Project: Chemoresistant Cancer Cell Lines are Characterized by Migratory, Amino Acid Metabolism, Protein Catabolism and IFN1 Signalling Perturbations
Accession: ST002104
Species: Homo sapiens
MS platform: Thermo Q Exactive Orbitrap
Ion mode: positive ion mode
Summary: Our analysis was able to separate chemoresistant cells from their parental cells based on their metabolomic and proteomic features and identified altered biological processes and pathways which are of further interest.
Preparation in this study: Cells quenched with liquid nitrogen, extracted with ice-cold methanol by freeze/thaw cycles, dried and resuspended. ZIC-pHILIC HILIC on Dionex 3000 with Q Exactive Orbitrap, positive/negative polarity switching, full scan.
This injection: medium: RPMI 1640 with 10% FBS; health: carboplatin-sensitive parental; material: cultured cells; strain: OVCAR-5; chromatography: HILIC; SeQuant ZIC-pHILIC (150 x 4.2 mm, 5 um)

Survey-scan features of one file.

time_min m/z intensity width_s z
16.45 144.9823 3.7e8 310 -
16.76 326.8437 9.7e6 198 -
16.76 236.9171 3.9e6 223 -
16.78 145.9854 1.7e7 303 -
16.78 147.9836 7.2e6 279 -
16.81 192.8877 4.7e6 222 -
16.81 194.8858 4.3e6 226 -
16.83 233.9148 7.9e7 242 -
16.83 235.9130 7.1e7 244 -
16.83 237.9112 1.6e7 240 -
16.83 413.7780 3.8e6 139 -
17.21 234.0771 2.2e7 20 1
17.21 242.6420 8.4e6 17 2
17.21 188.1758 8.0e6 239 -
17.22 203.0528 6.5e7 16 1
17.25 244.0792 8.6e6 16 -
17.28 613.1589 8.7e6 13 1
17.30 307.0832 1.0e7 12 -
17.30 383.1159 4.5e6 12 -
17.31 212.0952 7.3e7 61 1
17.48 340.7609 3.7e7 275 -
17.56 103.9555 1.7e7 298 -
17.57 337.1717 4.7e6 24 1
17.59 146.9804 1.7e8 310 -
17.59 340.2594 9.7e7 268 -
17.59 227.1755 4.6e7 266 -
17.59 453.3437 4.5e7 267 -
17.59 324.8456 2.2e7 199 -
17.59 322.8473 1.7e7 199 -
17.60 373.2332 1.0e7 335 -
17.68 341.2624 9.0e6 263 -
17.68 105.9537 7.8e6 295 -
17.72 304.1615 7.0e6 14 1
17.77 176.0918 4.4e6 33 -
17.80 194.1025 1.4e7 32 -
17.86 397.1651 9.9e6 71 1
17.89 680.5141 4.3e6 242 -
17.97 454.3469 1.2e7 268 -
17.97 228.1790 5.7e6 253 -
18.01 470.3703 8.8e6 255 -
18.58 160.9015 4.4e6 97 -
18.73 230.9903 4.0e6 15 -
18.75 250.0509 1.5e7 97 1
18.78 174.8867 4.5e6 11 -
18.79 212.8425 5.4e6 11 -
18.85 491.2997 7.6e6 72 -
18.90 176.8754 5.7e7 56 -
18.96 276.8315 6.1e6 52 -
18.96 314.7873 4.9e6 47 -
18.96 338.8320 4.7e6 49 -
18.97 94.9298 2.3e7 64 -
18.97 178.8735 1.2e7 58 -
18.97 376.7878 4.9e6 47 -
18.99 232.8418 4.8e6 51 -
19.04 96.9279 3.8e6 24 -
19.13 679.5109 9.8e6 252 -
19.13 359.2373 7.6e6 72 2
19.14 717.4671 3.7e6 73 -
19.35 131.1180 1.5e7 34 -
20.10 121.9663 5.4e6 342 -
20.21 322.0768 8.6e6 7 1
20.49 175.1442 4.9e6 14 -
20.68 203.1504 2.6e7 17 1
20.82 189.1599 2.2e7 12 1
21.17 116.0708 3.3e7 14 1
21.17 246.1812 1.7e7 13 1
21.17 115.0868 8.6e6 13 1
21.19 133.0973 7.1e7 14 1
21.36 343.1446 4.9e6 70 2
21.91 130.0864 4.3e6 15 -
21.92 147.1129 2.0e7 15 1
23.22 219.1088 6.8e6 22 1
23.25 175.1190 4.5e8 26 1
23.25 386.2066 5.5e6 25 1
23.25 176.1159 5.0e6 26 -
23.26 185.1273 7.1e6 26 -
23.70 137.0710 5.7e7 56 -
23.79 138.0743 4.5e6 55 -
27.02 326.8438 6.6e6 29 -
27.02 413.7783 6.1e6 10 1
27.03 130.9667 1.4e7 9 1
27.05 212.0951 1.5e8 189 1
27.08 308.0910 4.7e6 13 1
27.17 279.1590 4.3e6 19 -
27.18 288.2532 1.2e7 27 1
27.18 276.1957 9.8e6 30 1
27.25 340.2593 2.8e8 46 2
27.25 341.7639 5.2e6 45 -
27.40 400.2443 4.4e6 41 -
27.43 696.5375 6.1e7 32 1
27.43 453.8452 1.1e7 43 -
27.43 724.5691 3.7e6 33 1
27.44 453.3436 5.9e8 32 1
27.44 679.5108 2.3e8 34 1
27.44 470.3702 2.2e8 32 1
27.44 475.3254 6.9e6 26 1
27.46 498.4015 6.2e6 35 1
27.46 383.2174 4.3e6 37 -
27.50 227.1754 2.6e8 41 1
27.52 272.2333 4.8e6 40 -
27.53 701.4928 1.2e7 24 1
27.56 698.5436 6.1e6 31 -
27.56 682.5199 4.7e6 29 -
27.69 341.2623 2.9e7 46 -
27.81 351.2501 4.3e6 23 -
28.42 330.1236 8.0e6 92 -
28.62 144.9377 4.1e6 35 -
28.63 144.9600 3.7e6 6 -
28.66 145.0057 7.7e6 3 -
28.66 146.9616 4.7e6 4 -
28.68 332.1219 3.7e6 80 -
28.72 147.0037 3.6e6 8 -
28.74 146.9853 9.9e6 62 -
28.79 146.9679 4.2e6 9 -
28.79 146.9643 3.6e6 8 -
28.80 144.9701 1.1e7 75 -
28.80 123.9645 6.9e6 89 -
28.80 224.9144 5.4e6 51 -
28.80 144.9582 4.6e6 8 -
28.82 121.9663 1.5e7 102 -
28.82 226.9128 4.8e6 56 -
28.83 146.9803 7.1e8 122 -
28.83 145.9791 1.3e7 102 -
28.83 147.9774 5.7e6 96 -
28.85 145.0054 7.4e6 5 -
28.89 144.9606 1.3e7 10 -
28.89 146.9573 5.9e6 7 -
28.92 144.9348 5.0e6 37 -
28.95 144.9912 1.7e7 103 -
28.95 145.0022 1.5e7 5 -
28.95 146.9895 8.7e6 85 -
28.95 147.0008 7.0e6 5 -
28.98 105.9537 3.7e7 117 -
29.00 144.9822 1.6e9 122 1
29.03 103.9555 8.1e7 120 -
29.03 147.9835 3.3e7 110 -
29.06 144.9939 1.5e7 113 -
29.12 144.9380 4.0e6 26 -
29.15 145.0042 1.3e7 5 -
29.15 147.0033 5.8e6 10 -
29.15 145.0257 3.8e6 26 -
29.21 144.9984 1.2e7 5 -
29.21 144.9616 1.0e7 4 -
29.21 146.9969 4.8e6 11 -
29.21 146.9593 4.5e6 6 -
29.30 145.0011 1.3e7 12 -
29.30 144.9666 6.9e6 37 -
29.35 475.3256 6.1e6 88 -
29.50 144.9354 3.8e6 34 -
29.55 144.9629 6.4e6 16 -
29.74 145.0020 7.7e6 5 -
30.11 145.0026 7.0e6 5 -
30.52 146.9897 4.5e6 46 -
30.52 145.0049 4.0e6 6 -
30.56 144.9664 4.0e6 8 -
30.93 145.0049 4.7e6 5 -
31.00 145.0013 4.3e6 8 -
31.25 146.9898 3.8e6 43 -
